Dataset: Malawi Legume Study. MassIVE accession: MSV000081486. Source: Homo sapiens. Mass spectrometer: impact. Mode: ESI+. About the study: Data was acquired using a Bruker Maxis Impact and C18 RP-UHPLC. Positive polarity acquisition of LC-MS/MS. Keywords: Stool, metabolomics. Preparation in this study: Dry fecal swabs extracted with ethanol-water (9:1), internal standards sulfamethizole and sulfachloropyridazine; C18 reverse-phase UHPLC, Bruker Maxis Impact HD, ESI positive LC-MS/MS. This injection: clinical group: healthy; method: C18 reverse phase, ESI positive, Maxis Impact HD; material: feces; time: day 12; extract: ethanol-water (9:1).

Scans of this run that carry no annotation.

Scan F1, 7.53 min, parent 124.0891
124.0866 100
107.0538 3
83.0600 2

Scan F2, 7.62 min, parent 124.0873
124.0870 100
113.0410 4

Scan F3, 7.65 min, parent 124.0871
124.0867 100
124.0387 2
123.9692 3
123.0911 11

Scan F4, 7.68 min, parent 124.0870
124.0865 100
123.0946 10

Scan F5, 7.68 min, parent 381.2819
379.3286 18
358.8515 21
338.3404 61
334.0592 36
319.1460 27
244.8303 34
239.1236 29
239.0828 37
229.9554 22
203.0168 29
163.0773 28
148.0125 43
109.1001 100
98.0938 38
82.9392 30
80.9451 21

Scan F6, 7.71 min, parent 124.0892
124.0861 100
83.0612 3

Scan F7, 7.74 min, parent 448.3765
448.3822 100
446.2662 11
432.3847 5
399.2390 7
391.1664 6
371.0841 6
365.2300 6
359.1529 11
321.2425 5
302.0996 7
294.3148 7
254.3019 7
238.9839 7
218.0450 6

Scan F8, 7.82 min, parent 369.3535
369.3571 100
367.3357 12
367.1357 5
326.1109 6
314.2554 7
313.2974 7
311.2938 5
273.2599 9
268.8332 14
266.3139 9
257.2317 8
256.9550 5
249.2688 6
247.2391 7
245.2112 6
244.8329 5
243.2125 14
233.2269 5
229.1907 8
215.1817 7
189.1674 7
187.0433 11
185.8866 7
184.8913 8
177.1616 6
173.1322 10
165.1647 15
161.1319 7
159.1156 9
149.1319 5
145.1038 11
136.1211 8
133.0706 7
127.1540 10
123.1129 6

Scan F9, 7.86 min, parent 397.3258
397.3304 100
395.3247 6
373.1870 5
337.2484 5
336.9979 10
327.2267 8
285.8324 5
280.2931 6
274.0619 9
271.0852 6
263.9511 11
252.8534 9
247.9362 7
228.1108 6
226.9478 8
195.1694 6
184.0570 6
168.9753 9
143.0878 5
123.0321 7
95.0876 10

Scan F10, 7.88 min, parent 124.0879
124.0863 100
116.9740 1
115.9622 2
84.0565 1
83.0534 2

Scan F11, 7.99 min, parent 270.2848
253.0548 53
251.1990 74
228.9142 82
191.1814 100
135.1035 76
113.0569 71
97.0995 59
88.0771 50
84.0776 74

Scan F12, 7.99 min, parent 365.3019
365.2984 100
363.2897 6
357.3058 8
304.8049 6
298.8492 8
270.1679 10
266.0282 5
249.1072 6
247.1208 6
244.8613 6
238.1179 7
221.1537 6
202.8828 5
200.9485 4
200.1413 8
197.1478 6
184.8854 6
181.0902 7
164.9330 8
158.9601 5
151.9918 6
80.9537 8

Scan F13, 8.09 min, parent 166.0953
166.0989 100
149.0616 11
148.0875 6
125.0919 8
125.0733 5
124.0867 89
120.9488 6
109.0001 9
95.0487 6
84.9564 7
84.0388 5

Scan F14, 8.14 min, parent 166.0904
138.1057 8
125.0825 14
124.0865 100
122.0834 5
107.0694 8
84.0422 6

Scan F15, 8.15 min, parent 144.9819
144.9794 16
131.9619 11
121.9661 100
104.0418 10
87.0188 5
85.0392 8

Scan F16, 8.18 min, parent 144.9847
121.9650 100
108.0518 10
104.0476 11

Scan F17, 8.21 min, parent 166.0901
149.0885 6
125.0736 7
124.0854 100
124.0615 6
80.9509 6

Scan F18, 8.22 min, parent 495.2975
495.3006 100
493.3185 5
493.1683 3
478.1587 5
467.8378 6
459.8083 5
449.2921 3
434.4686 3
413.2581 3
364.2011 3
361.0058 4
358.9224 4
353.2959 4
323.3553 4
323.1425 4
319.1466 3
310.1554 8
302.8173 4
285.8082 5
263.2413 11
236.9216 4
184.0723 6
184.0524 5
177.1661 4
151.1148 8
147.0172 6
99.0835 6
90.9746 4
83.0800 6

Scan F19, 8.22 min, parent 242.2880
242.2860 100
221.0034 6
200.0886 7
198.9495 9

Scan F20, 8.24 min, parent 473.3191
473.3200 98
471.3243 42
425.3599 14
418.2584 16
418.2248 9
417.2628 100
413.0044 12
396.2487 11
363.1982 22
363.1663 15
362.8902 11
362.2004 32
361.1890 99
352.8035 9
318.8741 9
307.1117 9
305.1588 15
305.1286 42
303.8488 13
285.8267 10
285.0245 15
284.8278 15
269.0042 15
250.0873 9
249.0696 52
238.9951 11
238.2699 20
215.0020 16
209.0785 13
184.8884 12
182.8914 12
179.1125 18
174.0364 12
147.1238 20
140.0661 10
129.1010 11

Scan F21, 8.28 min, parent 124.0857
124.0864 100
115.9643 2
107.0492 1
83.0596 1

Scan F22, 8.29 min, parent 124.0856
124.0871 100
116.9720 1
107.0583 1
84.0537 1
83.0593 4

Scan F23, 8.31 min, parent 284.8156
284.8188 78
267.0872 62
236.9176 81
233.9071 78
215.8935 100
186.1592 62
182.1352 59
155.0781 53
154.9951 50
133.1037 69
125.1233 69
116.9760 69
101.0586 91
84.0794 88

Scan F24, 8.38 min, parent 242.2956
228.0942 57
184.8822 81
159.0677 59
150.1038 100
97.1003 70
90.9762 62
85.1011 57

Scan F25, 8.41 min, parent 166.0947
166.0975 100
149.1154 3
125.9858 3
125.0899 9
125.0692 13
125.0248 5
124.1075 3
124.0863 73
120.0812 3
84.0430 4
83.0614 3
81.0419 3

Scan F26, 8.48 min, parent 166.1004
166.0982 100
149.0821 8
148.0721 6
125.0838 5
124.0869 68
122.0725 4
81.0414 5

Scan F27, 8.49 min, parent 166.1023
166.0985 100
150.0654 5
147.9211 4
147.0864 3
125.0755 7
124.0855 48

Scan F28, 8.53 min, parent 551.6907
549.3310 21
540.8679 19
532.5117 18
453.0950 17
414.9300 17
384.7397 21
372.2499 16
371.3085 19
310.8300 24
299.3518 37
298.3478 100
298.3119 30
282.2735 40
266.1080 16
244.1624 22
226.9545 17
215.1519 30
187.0613 17
186.1232 21
184.8924 44
176.9994 18
168.0600 19
152.0056 18
137.0949 17
81.0291 16

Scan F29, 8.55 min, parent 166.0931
148.0883 6
125.0763 13
125.0536 5
124.0868 100
108.0561 5
107.0608 5
83.0605 9

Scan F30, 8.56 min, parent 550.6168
547.4852 28
547.3146 32
541.0355 47
524.9705 26
519.6176 32
516.6133 27
507.1507 42
476.5168 49
429.1864 30
380.0853 27
368.7997 34
367.1387 35
350.7951 26
301.9737 35
299.3516 78
299.3143 34
298.3493 100
296.3253 30
288.8113 31
284.8073 27
282.8177 26
282.2881 39
280.2640 30
263.2692 41
247.8307 49
226.9499 26
202.9007 45
190.8822 27
190.8531 41
186.1192 46
184.0489 26
147.0531 28
